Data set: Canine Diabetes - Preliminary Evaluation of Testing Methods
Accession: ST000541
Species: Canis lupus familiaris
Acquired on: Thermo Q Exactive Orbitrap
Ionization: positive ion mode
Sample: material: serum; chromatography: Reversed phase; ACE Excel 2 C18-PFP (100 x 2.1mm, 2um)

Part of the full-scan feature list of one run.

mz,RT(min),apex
244.154,7.84,4.0e5
127.075,7.84,1.3e5
133.046,7.84,7.6e4
432.280,7.85,6.0e5
216.101,7.85,3.9e5
141.044,7.85,1.9e5
437.235,7.85,1.0e5
267.120,7.86,2.4e5
278.138,7.86,1.3e5
227.127,7.86,9.4e4
185.128,7.88,3.1e5
209.078,7.88,2.8e5
169.086,7.88,2.7e5
114.091,7.88,2.7e5
190.143,7.88,2.3e5
160.097,7.88,2.1e5
90.507,7.88,1.6e5
204.122,7.88,1.5e5
232.154,7.88,9.0e4
195.088,7.89,8.0e4
182.081,7.90,1.9e5
183.101,7.90,1.0e5
129.054,7.91,9.0e5
148.033,7.91,5.2e5
190.050,7.91,3.1e5
175.060,7.91,2.5e5
167.070,7.91,1.7e5
144.020,7.91,1.4e5
153.026,7.91,1.1e5
73.532,7.91,1.1e5
136.526,7.91,1.0e5
216.138,7.93,8.7e5
245.185,7.93,4.0e5
88.509,7.93,8.2e4
265.118,7.95,2.1e5
199.094,7.95,1.1e5
341.995,7.95,1.0e5
280.048,7.95,1.0e5
328.232,7.95,1.0e5
192.105,7.97,5.5e5
160.133,7.97,1.8e5
90.507,7.97,1.6e5
305.095,7.98,4.2e5
476.306,7.98,4.0e5
337.088,7.98,2.2e5
176.037,7.98,2.1e5
77.999,7.98,1.5e5
224.040,7.98,1.4e5
377.145,7.99,2.5e5
143.070,7.99,2.0e5
321.090,7.99,1.5e5
144.081,7.99,9.8e4
136.112,8.01,2.7e5
95.044,8.01,1.9e5
193.122,8.01,1.8e5
82.022,8.02,5.9e5
155.118,8.02,3.1e5
83.517,8.02,2.2e5
267.120,8.02,2.2e5
73.532,8.02,1.2e5
227.127,8.02,9.5e4
279.173,8.02,8.7e4
278.138,8.03,3.4e5
275.105,8.03,1.6e5
128.107,8.05,5.8e5
147.560,8.05,3.1e5
156.102,8.05,2.9e5
132.102,8.05,1.6e5
356.010,8.05,1.2e5
239.089,8.05,1.1e5
168.073,8.05,1.0e5
149.023,8.06,3.0e5
293.190,8.06,1.7e5
167.033,8.06,1.5e5
309.130,8.06,1.1e5
247.166,8.06,8.3e4
227.079,8.07,1.7e5
144.020,8.07,1.3e5
90.503,8.07,1.2e5
253.140,8.08,9.6e4
271.114,8.08,8.4e4
160.097,8.10,5.1e5
520.332,8.10,2.3e5
140.552,8.10,2.3e5
114.091,8.10,2.3e5
269.135,8.10,1.5e5
161.065,8.10,1.2e5
142.086,8.10,1.1e5
171.091,8.11,5.0e5
146.093,8.11,4.4e5
169.076,8.11,3.6e5
173.107,8.11,3.0e5
169.052,8.11,2.3e5
124.076,8.11,1.7e5
316.211,8.11,1.7e5
127.112,8.11,1.1e5
236.131,8.11,1.0e5
297.131,8.11,1.0e5
130.065,8.11,8.9e4
253.105,8.11,8.6e4
182.081,8.11,8.0e4
301.049,8.11,7.6e4
79.018,8.12,4.2e5
329.156,8.12,2.8e5
90.506,8.12,1.5e5
143.070,8.12,1.4e5
281.136,8.12,1.4e5
219.112,8.12,1.2e5
372.258,8.12,8.7e4
185.128,8.12,7.7e4
82.537,8.13,4.8e5
442.265,8.13,2.2e5
95.044,8.13,2.0e5
330.203,8.13,8.3e4
166.086,8.14,2.8e5
249.243,8.14,2.0e5
249.494,8.14,1.4e5
218.984,8.14,9.8e4
82.022,8.16,5.3e5
90.548,8.16,1.2e5
185.080,8.17,6.8e5
173.557,8.17,9.2e4
153.044,8.17,7.7e4
239.138,8.18,3.5e5
199.987,8.20,6.5e5
248.221,8.20,3.8e5
267.120,8.20,2.7e5
83.517,8.20,1.8e5
90.507,8.20,1.6e5
73.532,8.20,1.2e5
283.115,8.20,1.1e5
234.058,8.21,3.2e5
211.094,8.21,1.7e5
295.150,8.21,1.5e5
469.994,8.21,1.4e5
470.245,8.21,1.3e5
626.323,8.21,1.2e5
188.128,8.22,8.9e5
170.117,8.22,8.4e5
79.018,8.22,3.5e5
269.135,8.22,2.1e5
329.156,8.22,1.2e5
280.157,8.22,1.1e5
211.143,8.22,8.6e4
168.073,8.24,6.1e5
86.096,8.24,3.2e5
210.110,8.24,3.2e5
156.565,8.24,2.7e5
196.094,8.24,1.5e5
233.185,8.24,8.9e4
139.571,8.24,8.0e4
263.138,8.25,5.4e5
120.056,8.25,8.3e4
134.060,8.26,4.1e5
168.065,8.26,1.3e5
313.162,8.26,1.1e5
334.016,8.27,6.1e5
137.031,8.27,3.7e5
133.052,8.27,2.5e5
132.044,8.27,2.1e5
146.036,8.27,1.9e5
83.517,8.27,1.8e5
292.989,8.27,1.5e5
257.980,8.27,1.2e5
202.144,8.27,1.1e5
91.054,8.27,1.1e5
76.039,8.27,1.0e5
311.000,8.27,9.1e4
295.115,8.27,8.5e4
265.105,8.27,7.6e4
342.248,8.29,1.3e5
347.203,8.29,8.7e4
116.107,8.30,8.2e4
236.164,8.31,1.5e5
204.088,8.33,9.3e5
83.517,8.33,2.1e5
192.102,8.33,1.9e5
271.115,8.34,3.8e5
231.122,8.34,1.4e5
137.132,8.35,1.9e5
283.151,8.35,1.0e5
440.556,8.35,9.7e4
313.162,8.35,9.0e4
234.131,8.37,3.7e5
227.127,8.37,1.3e5
269.136,8.37,1.1e5
151.112,8.37,1.1e5
309.130,8.37,8.9e4
209.114,8.38,3.9e5
180.080,8.38,3.2e5
150.128,8.38,2.4e5
73.532,8.38,1.2e5
295.150,8.38,1.0e5
283.115,8.38,7.6e4
172.133,8.39,8.7e5
79.018,8.39,3.8e5
102.006,8.39,2.9e5
169.122,8.39,1.8e5
155.106,8.39,1.4e5
168.109,8.39,1.3e5
